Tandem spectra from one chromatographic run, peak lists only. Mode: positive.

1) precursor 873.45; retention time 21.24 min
over 10% | 593.220, 594.187, 595.203
up to 10% | 533.126, 534.179, 592.323

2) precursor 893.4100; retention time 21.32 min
over 10% | 539.174, 540.180, 613.905, 614.981
up to 10% | 537.675, 570.134, 582.692, 615.952

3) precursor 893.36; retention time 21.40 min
over 10% | 539.157, 613.978, 614.875
up to 10% | 538.092, 540.263, 615.899

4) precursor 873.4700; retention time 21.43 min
over 10% | 593.205, 594.168, 595.177
up to 10% | 533.132, 534.244

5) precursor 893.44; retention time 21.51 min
over 10% | 539.147, 613.936, 614.979
up to 10% | 540.213, 569.995, 583.989, 615.889

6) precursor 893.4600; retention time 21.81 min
over 10% | 539.179, 540.166, 614.957
up to 10% | 570.041, 582.859, 613.891, 615.810

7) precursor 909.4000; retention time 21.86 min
over 10% | 587.094, 613.013, 630.990, 632.080
up to 10% | 537.228, 554.991, 569.062

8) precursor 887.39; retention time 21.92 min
over 10% | 591.039, 607.119, 609.129, 869.075
up to 10% | 531.139, 607.981, 827.872

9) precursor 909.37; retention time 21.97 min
over 10% | 613.003, 631.001, 631.985
up to 10% | 537.208, 555.067, 587.082, 588.083, 614.137

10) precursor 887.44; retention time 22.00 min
over 10% | 591.091, 607.115, 609.065, 869.058
up to 10% | 531.101, 533.096, 535.869, 575.195, 607.983

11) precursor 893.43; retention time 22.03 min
over 10% | 539.162, 540.194, 613.989, 614.973
up to 10% | 576.871, 651.231, 777.856, 789.034, 850.468

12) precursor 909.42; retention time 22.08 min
over 10% | 613.058, 631.023, 632.096
up to 10% | 537.209, 555.097, 587.093, 598.897, 614.032, 630.311

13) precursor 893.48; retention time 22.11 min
over 10% | 539.182, 540.204, 613.940, 614.994
up to 10% | 582.824, 615.924, 758.759

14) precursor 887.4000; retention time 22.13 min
over 10% | 591.062, 607.003, 608.048, 609.135, 869.078
up to 10% | 531.174, 593.252, 610.058

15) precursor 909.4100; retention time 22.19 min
over 10% | 587.129, 613.083, 631.017, 632.014
up to 10% | 537.123, 551.073, 554.973, 630.284

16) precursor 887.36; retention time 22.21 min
over 10% | 591.087, 606.997, 608.094, 609.108, 869.019
up to 10% | 531.194, 535.963, 549.279, 558.911, 590.463, 621.491

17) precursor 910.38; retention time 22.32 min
over 10% | 613.072, 630.994, 632.088
up to 10% | 440.483, 555.097, 587.044, 588.280, 614.070, 632.961, 666.841

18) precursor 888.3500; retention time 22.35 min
over 10% | 591.015, 592.111, 609.153, 610.163, 869.043, 870.119
up to 10% | 515.256, 530.666, 533.165, 559.105, 575.258, 593.036, 607.314, 608.163

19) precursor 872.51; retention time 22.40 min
over 10% | 533.139, 593.162, 594.149
up to 10% | 520.064, 534.175, 592.165

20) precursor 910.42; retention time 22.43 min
over 10% | 612.887, 631.041, 632.019
up to 10% | 537.113, 538.267, 587.498, 599.055, 614.108, 632.996, 873.100, 908.603

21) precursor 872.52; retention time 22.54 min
over 10% | 533.180, 593.158, 594.159
up to 10% | 534.146, 592.154, 595.188

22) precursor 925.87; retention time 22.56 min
over 10% | 337.757, 342.376, 354.793, 355.875, 370.909, 428.886, 429.734, 445.729, 571.257, 595.040, 647.175, 782.088, 799.360, 821.130, 822.565, 866.213, 889.527, 924.094

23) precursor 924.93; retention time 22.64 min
over 10% | 354.955, 503.870, 518.301, 528.909, 571.154, 591.953, 613.313, 628.847, 646.192, 646.965, 799.170, 817.909, 820.139, 821.272, 840.095, 881.553, 889.001
up to 10% | 540.307

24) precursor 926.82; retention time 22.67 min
over 10% | 354.930, 355.818, 356.907, 382.996, 429.833, 430.689, 442.398, 446.482, 521.240, 572.566, 577.530, 646.281, 646.967, 799.367, 800.185, 822.435, 890.278, 925.177

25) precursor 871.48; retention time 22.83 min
over 10% | 533.187, 592.227, 593.137, 594.143
up to 10% | 532.404, 534.143, 548.206

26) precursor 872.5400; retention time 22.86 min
over 10% | 533.154, 534.169, 593.154, 594.174
up to 10% | 592.259, 595.183, 870.515

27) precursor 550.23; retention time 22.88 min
over 10% | 457.998
up to 10% | 171.076, 191.014, 254.745, 261.129, 303.282, 303.976, 305.967, 359.111, 385.973, 396.019, 397.048, 422.046, 425.023, 442.993, 444.124, 494.194, 516.950

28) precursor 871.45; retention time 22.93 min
over 10% | 533.142, 592.105, 593.119, 594.106
up to 10% | 519.082, 520.094, 534.157, 547.966, 591.234

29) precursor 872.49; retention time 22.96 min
over 10% | 533.186, 534.205, 593.153, 594.202
up to 10% | 549.080, 592.173, 595.101

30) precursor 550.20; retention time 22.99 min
over 10% | 160.927, 238.953, 275.106, 315.820, 334.988, 388.177, 457.938, 494.174, 534.925
up to 10% | 199.038, 206.995, 224.998, 250.827, 359.227, 380.686, 431.284, 447.301, 493.277

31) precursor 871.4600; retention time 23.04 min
over 10% | 533.185, 592.111, 593.128, 594.127
up to 10% | 520.092, 534.176, 547.949, 591.154

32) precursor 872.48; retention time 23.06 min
over 10% | 533.162, 534.146, 593.158, 594.186
up to 10% | 592.161

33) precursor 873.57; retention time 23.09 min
over 10% | 533.162, 534.211, 535.201, 593.118, 594.198, 595.162
up to 10% | 536.245, 592.154, 596.194

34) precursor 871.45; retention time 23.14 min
over 10% | 533.136, 592.130, 593.119, 594.108
up to 10% | 534.128, 548.032

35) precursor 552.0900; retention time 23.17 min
over 10% | 302.901, 334.929, 336.056, 361.777, 377.255, 459.224, 460.079, 472.154, 495.959, 535.131, 537.329
up to 10% | 197.182, 205.865, 263.200, 281.696, 292.762, 393.190, 398.479

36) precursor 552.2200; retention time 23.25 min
over 10% | 196.227, 204.943, 222.193, 235.169, 249.106, 322.337, 332.708, 336.060, 380.103, 385.662, 406.131, 407.275, 433.091, 444.295, 458.748, 472.113, 533.452, 537.050

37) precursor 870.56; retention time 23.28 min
over 10% | 533.182, 592.157, 593.130
up to 10% | 519.180, 520.086, 547.983, 561.088, 591.160, 838.314

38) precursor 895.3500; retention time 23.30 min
over 10% | 539.195, 540.139, 541.195, 615.089, 615.998, 616.891
up to 10% | 571.114, 579.549, 582.662, 583.744, 614.045, 617.945, 632.462, 830.383, 877.267

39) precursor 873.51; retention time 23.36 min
over 10% | 533.177, 534.225, 535.133, 593.200, 594.181, 595.205
up to 10% | 562.823, 592.193

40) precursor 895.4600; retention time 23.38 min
over 10% | 539.134, 540.203, 541.160, 615.015, 615.954, 616.860
up to 10% | 583.684, 614.237

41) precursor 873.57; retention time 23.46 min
over 10% | 533.253, 534.170, 535.195, 593.146, 594.134, 595.153
up to 10% | 591.979, 596.078

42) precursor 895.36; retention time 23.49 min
over 10% | 539.184, 540.159, 541.162, 614.139, 615.019, 615.964, 616.985
up to 10% | 570.278, 571.154, 571.769, 583.625

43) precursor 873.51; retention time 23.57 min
over 10% | 533.196, 534.187, 535.163, 593.170, 594.160, 595.171
up to 10% | 592.107

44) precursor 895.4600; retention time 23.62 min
over 10% | 539.178, 540.167, 541.197, 614.131, 614.980, 615.988, 616.874
up to 10% | 290.981, 579.517, 583.578, 623.492

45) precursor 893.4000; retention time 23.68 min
over 10% | 539.131, 613.991, 614.984
up to 10% | 538.185, 540.164, 582.468

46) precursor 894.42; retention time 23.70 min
over 10% | 539.181, 540.164, 614.022, 614.974, 616.027
up to 10% | 538.501, 578.526, 582.411

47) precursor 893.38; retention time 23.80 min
over 10% | 539.142, 614.122, 615.002
up to 10% | 540.209, 542.022, 578.271, 615.825

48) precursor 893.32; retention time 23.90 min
over 10% | 539.194, 613.923, 614.911
up to 10% | 541.957, 542.738, 570.047, 582.362, 599.188, 695.853, 875.052

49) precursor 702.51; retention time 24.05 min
over 10% | 319.767, 362.365, 430.439, 498.392, 566.467, 634.419

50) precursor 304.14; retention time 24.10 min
over 10% | 91.092, 212.111
up to 10% | 212.917

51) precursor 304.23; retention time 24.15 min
over 10% | 91.036, 212.076
up to 10% | 213.101

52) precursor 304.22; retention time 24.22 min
over 10% | 91.060, 212.076
up to 10% | 213.119

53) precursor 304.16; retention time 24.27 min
over 10% | 91.021, 212.108

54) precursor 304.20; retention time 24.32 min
over 10% | 91.069, 212.162
up to 10% | 135.878, 212.895, 260.821, 267.150, 302.256

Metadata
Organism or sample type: Microcystis aeruginosa
Mass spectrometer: LCQ Classic
Dataset: Microcystis aeruginosa
